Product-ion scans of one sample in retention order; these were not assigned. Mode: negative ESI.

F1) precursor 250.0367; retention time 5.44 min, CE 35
Strong, >20% at m/z 166.0537.
Weak, <20% at m/z 79.9563 91.0770 184.8268.

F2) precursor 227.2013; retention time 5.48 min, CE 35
Strong, >20% at m/z 227.2020.
Weak, <20% at m/z 59.0127 68.9947 73.0284 117.9173 150.9398 183.1026.

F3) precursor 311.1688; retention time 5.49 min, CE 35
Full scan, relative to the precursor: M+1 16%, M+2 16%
Strong, >20% at m/z 311.1695.
Weak, <20% at m/z 60.9919 78.9676 91.0753 91.0799 142.1700 163.0049.

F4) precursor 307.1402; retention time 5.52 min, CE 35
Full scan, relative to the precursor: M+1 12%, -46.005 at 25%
Strong, >20% at m/z 87.0076 91.0777 143.0693 145.0497 271.1176 283.7465 284.1537 289.1303.

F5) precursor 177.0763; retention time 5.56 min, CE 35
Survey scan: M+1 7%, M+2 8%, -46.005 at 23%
Strong, >20% at m/z 73.0283 159.0659 177.0764.
Weak, <20% at m/z 57.3732 67.7583 82.3372 106.8406 110.2024 167.6147.

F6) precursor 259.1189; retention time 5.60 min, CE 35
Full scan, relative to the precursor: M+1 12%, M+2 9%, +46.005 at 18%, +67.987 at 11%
Strong, >20% at m/z 87.0077 91.0782 97.0649 197.1533 259.1191.

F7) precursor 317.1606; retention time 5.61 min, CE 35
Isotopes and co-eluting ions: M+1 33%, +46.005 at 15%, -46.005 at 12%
Strong, >20% at m/z 67.9034 82.9539 87.0077 91.0774 113.0598 142.8670 166.0536.

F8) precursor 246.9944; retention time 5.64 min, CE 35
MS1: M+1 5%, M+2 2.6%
Strong, >20% at m/z 60.9920.

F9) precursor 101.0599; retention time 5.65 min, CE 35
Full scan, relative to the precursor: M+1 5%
Strong, >20% at m/z 101.0599.
Weak, <20% at m/z 56.9946 60.9921.

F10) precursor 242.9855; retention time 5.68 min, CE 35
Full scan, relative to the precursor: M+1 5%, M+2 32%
Strong, >20% at m/z 59.0128.
Weak, <20% at m/z 59.1936 72.1086 87.0077 98.2276 113.2738 127.0389.

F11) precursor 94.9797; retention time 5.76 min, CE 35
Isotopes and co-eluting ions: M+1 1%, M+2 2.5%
Strong, >20% at m/z 76.9689 94.9796.

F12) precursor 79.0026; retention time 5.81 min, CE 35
Strong, >20% at m/z 60.9920.

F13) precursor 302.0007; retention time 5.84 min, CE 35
Strong, >20% at m/z 128.0345.

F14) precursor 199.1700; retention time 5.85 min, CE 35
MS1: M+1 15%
Strong, >20% at m/z 128.9959 199.1702.
Weak, <20% at m/z 50.0344 58.9926 68.9945 91.0789 93.9813 146.9862 164.1736.

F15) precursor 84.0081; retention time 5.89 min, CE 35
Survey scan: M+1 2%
Strong, >20% at m/z 54.2237 68.1480 72.4158 80.7767.

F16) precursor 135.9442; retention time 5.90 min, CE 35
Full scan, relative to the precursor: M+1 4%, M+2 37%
Strong, >20% at m/z 109.9411 135.9442.
Weak, <20% at m/z 80.9643.

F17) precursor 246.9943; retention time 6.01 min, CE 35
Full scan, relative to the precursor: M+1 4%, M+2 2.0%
Strong, >20% at m/z 60.9920.
Weak, <20% at m/z 129.0545.

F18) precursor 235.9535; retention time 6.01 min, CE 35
Strong, >20% at m/z 61.9872.
Weak, <20% at m/z 54.5228 63.4643 64.7589 73.2182 102.5328 168.1542 220.1459.

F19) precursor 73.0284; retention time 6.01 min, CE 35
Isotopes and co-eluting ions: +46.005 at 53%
Strong, >20% at m/z 73.0284.
Weak, <20% at m/z 68.3228 70.6502.

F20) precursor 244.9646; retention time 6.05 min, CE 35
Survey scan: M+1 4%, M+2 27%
Strong, >20% at m/z 57.0337 59.0129 60.9920 73.0285 74.0294 76.9650 87.0077 91.0796 110.0741.

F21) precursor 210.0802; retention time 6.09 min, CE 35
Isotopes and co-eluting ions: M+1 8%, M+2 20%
Strong, >20% at m/z 166.0537.
Weak, <20% at m/z 79.9559 210.0764.

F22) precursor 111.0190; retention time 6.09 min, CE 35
Strong, >20% at m/z 111.0190.
Weak, <20% at m/z 50.9143 77.2928 87.4045 91.0776.

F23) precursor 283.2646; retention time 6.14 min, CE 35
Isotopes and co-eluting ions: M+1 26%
Strong, >20% at m/z 283.2645.
Weak, <20% at m/z 57.7762 104.0451 163.8413.

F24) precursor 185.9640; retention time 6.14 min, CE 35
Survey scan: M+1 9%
Strong, >20% at m/z 60.9919 61.9954 83.8821 87.0078 91.0764 96.8989 125.0965.

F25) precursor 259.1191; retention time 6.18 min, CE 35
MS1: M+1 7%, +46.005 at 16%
Strong, >20% at m/z 85.0282 87.0077 91.0789 153.0915 161.9803.

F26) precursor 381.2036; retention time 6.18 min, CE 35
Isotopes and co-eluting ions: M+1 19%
Strong, >20% at m/z 87.0444 237.1246.
Weak, <20% at m/z 91.0747 91.0794 94.9238 146.1438.

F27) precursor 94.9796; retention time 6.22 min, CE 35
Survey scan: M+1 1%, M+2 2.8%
Strong, >20% at m/z 76.9689 94.9796.

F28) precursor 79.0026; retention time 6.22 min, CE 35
Strong, >20% at m/z 60.9920.
Weak, <20% at m/z 65.8027.

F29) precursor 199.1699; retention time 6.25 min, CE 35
Strong, >20% at m/z 128.9959 199.1701.
Weak, <20% at m/z 58.9927 62.9629 68.9946 91.0799 137.0966 146.9862 155.1071.

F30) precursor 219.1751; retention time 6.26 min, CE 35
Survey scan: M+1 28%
Strong, >20% at m/z 219.1755.
Weak, <20% at m/z 63.0102 73.0285 78.9322 87.0078 89.9246 91.0785 97.0645 163.0395 201.1127.

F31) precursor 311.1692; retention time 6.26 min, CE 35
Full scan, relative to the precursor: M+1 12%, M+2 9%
Strong, >20% at m/z 311.1689.
Weak, <20% at m/z 50.0580 59.0885 60.9919 66.8830 91.0756 162.8500 183.0119.

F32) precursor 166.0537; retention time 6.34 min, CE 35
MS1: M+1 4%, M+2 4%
Strong, >20% at m/z 79.9562 166.0537.
Weak, <20% at m/z 68.9947 80.9640.

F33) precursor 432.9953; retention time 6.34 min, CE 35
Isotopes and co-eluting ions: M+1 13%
Strong, >20% at m/z 60.9920.
Weak, <20% at m/z 91.0772 218.2284 339.0157.

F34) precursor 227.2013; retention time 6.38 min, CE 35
Strong, >20% at m/z 227.2016.
Weak, <20% at m/z 72.9208 73.0285 108.9976.

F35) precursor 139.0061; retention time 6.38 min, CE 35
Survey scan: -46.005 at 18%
Strong, >20% at m/z 139.0060.
Weak, <20% at m/z 79.9563 80.9640 81.8916 94.9798.

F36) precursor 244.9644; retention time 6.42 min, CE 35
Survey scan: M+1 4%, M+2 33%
Strong, >20% at m/z 57.0334 76.9066 79.8979 87.0078 91.0760 91.0806 102.8592 145.0494 165.0017.

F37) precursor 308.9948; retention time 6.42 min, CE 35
Strong, >20% at m/z 60.9920.

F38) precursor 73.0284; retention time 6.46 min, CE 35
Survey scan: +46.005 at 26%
Strong, >20% at m/z 73.0284.
Weak, <20% at m/z 52.3563 53.1363 53.7922 58.9826 62.4463.

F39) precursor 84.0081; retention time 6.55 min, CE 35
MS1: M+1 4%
Strong, >20% at m/z 84.0081.

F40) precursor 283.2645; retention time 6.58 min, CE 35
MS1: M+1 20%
Strong, >20% at m/z 283.2643.
Weak, <20% at m/z 53.0758 54.0054 88.1007 230.2740.

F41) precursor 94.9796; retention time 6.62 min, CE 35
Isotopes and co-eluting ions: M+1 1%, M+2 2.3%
Strong, >20% at m/z 76.9689 94.9796.

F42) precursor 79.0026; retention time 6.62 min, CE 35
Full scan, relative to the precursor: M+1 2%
Strong, >20% at m/z 60.9920.
Weak, <20% at m/z 58.9926 63.6526.

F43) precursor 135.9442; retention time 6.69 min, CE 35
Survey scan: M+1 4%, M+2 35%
Strong, >20% at m/z 109.9411 135.9442.
Weak, <20% at m/z 86.8877.

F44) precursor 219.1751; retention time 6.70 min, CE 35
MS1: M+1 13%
Strong, >20% at m/z 219.1755.
Weak, <20% at m/z 57.0334 69.9537 87.0076 97.0648 157.0865 198.0679.

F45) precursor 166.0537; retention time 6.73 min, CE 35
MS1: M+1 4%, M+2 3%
Strong, >20% at m/z 79.9563 166.0537.
Weak, <20% at m/z 68.9946 80.9641 122.0319.

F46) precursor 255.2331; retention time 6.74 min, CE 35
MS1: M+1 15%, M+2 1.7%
Strong, >20% at m/z 255.2333.
Weak, <20% at m/z 91.0788 120.9090.

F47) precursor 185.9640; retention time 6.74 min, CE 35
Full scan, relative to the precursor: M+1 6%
Strong, >20% at m/z 60.9918 61.9956 114.9572 115.9611 125.0959 148.9709.
Weak, <20% at m/z 52.0385 60.9893 88.8754 158.1042.

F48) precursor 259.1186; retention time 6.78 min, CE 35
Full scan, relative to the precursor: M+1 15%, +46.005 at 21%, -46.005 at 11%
Strong, >20% at m/z 87.0078 90.9447 91.0767 92.9993 97.0645.

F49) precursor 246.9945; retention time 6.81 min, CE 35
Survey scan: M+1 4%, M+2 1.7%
Strong, >20% at m/z 60.9920.

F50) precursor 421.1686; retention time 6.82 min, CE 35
Strong, >20% at m/z 166.0536.
Weak, <20% at m/z 91.0780 159.8265 190.0161 302.9616.

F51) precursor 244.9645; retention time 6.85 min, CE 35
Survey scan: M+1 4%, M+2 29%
Strong, >20% at m/z 57.0334 64.4138 69.2031 87.0078 143.4495 145.9281 150.4971.

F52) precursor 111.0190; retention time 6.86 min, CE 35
Strong, >20% at m/z 111.0191.
Weak, <20% at m/z 51.1077 55.6344 58.8023 77.7049.

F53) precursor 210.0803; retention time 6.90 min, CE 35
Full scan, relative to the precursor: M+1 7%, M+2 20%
Strong, >20% at m/z 166.0538.
Weak, <20% at m/z 79.9565.

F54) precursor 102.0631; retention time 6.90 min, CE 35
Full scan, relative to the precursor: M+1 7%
Strong, >20% at m/z 60.9920 102.0631.
Weak, <20% at m/z 57.0332 59.0238 71.9627 73.0282.

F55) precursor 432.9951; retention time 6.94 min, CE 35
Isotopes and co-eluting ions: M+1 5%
Strong, >20% at m/z 60.9920.
Weak, <20% at m/z 91.0757.

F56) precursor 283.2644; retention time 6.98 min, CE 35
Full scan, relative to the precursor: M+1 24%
Strong, >20% at m/z 283.2648.
Weak, <20% at m/z 54.1848 56.4079 64.4860 66.4148 77.2547 89.6754.

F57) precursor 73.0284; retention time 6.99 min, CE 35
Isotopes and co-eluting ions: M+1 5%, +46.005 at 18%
Strong, >20% at m/z 73.0284.
Weak, <20% at m/z 61.9667 64.4638.

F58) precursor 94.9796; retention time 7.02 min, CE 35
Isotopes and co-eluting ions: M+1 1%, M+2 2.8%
Strong, >20% at m/z 76.9689 94.9796.

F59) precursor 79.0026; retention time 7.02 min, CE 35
Strong, >20% at m/z 60.9920.

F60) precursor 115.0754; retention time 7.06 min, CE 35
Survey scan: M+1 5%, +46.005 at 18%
Strong, >20% at m/z 71.0491 115.0754.
Weak, <20% at m/z 59.0128 71.0128 97.0286.

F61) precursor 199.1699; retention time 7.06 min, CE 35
Strong, >20% at m/z 128.9961 199.1701.
Weak, <20% at m/z 58.9927 68.9947 91.0754 91.0807 111.0803 155.1071.

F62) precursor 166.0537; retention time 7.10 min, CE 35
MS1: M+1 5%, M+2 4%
Strong, >20% at m/z 79.9563 166.0538.
Weak, <20% at m/z 68.9948 80.9641 122.0320.

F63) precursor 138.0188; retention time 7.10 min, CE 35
Strong, >20% at m/z 108.0210 111.9365 138.0187.
Weak, <20% at m/z 76.9682 79.9562 94.9795 113.9945.

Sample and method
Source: Mus musculus
MS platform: Thermo Q Exactive Orbitrap
Sample: treatment: IL-2 and IL-15 stimulation; material: primary NK cells from spleen
Data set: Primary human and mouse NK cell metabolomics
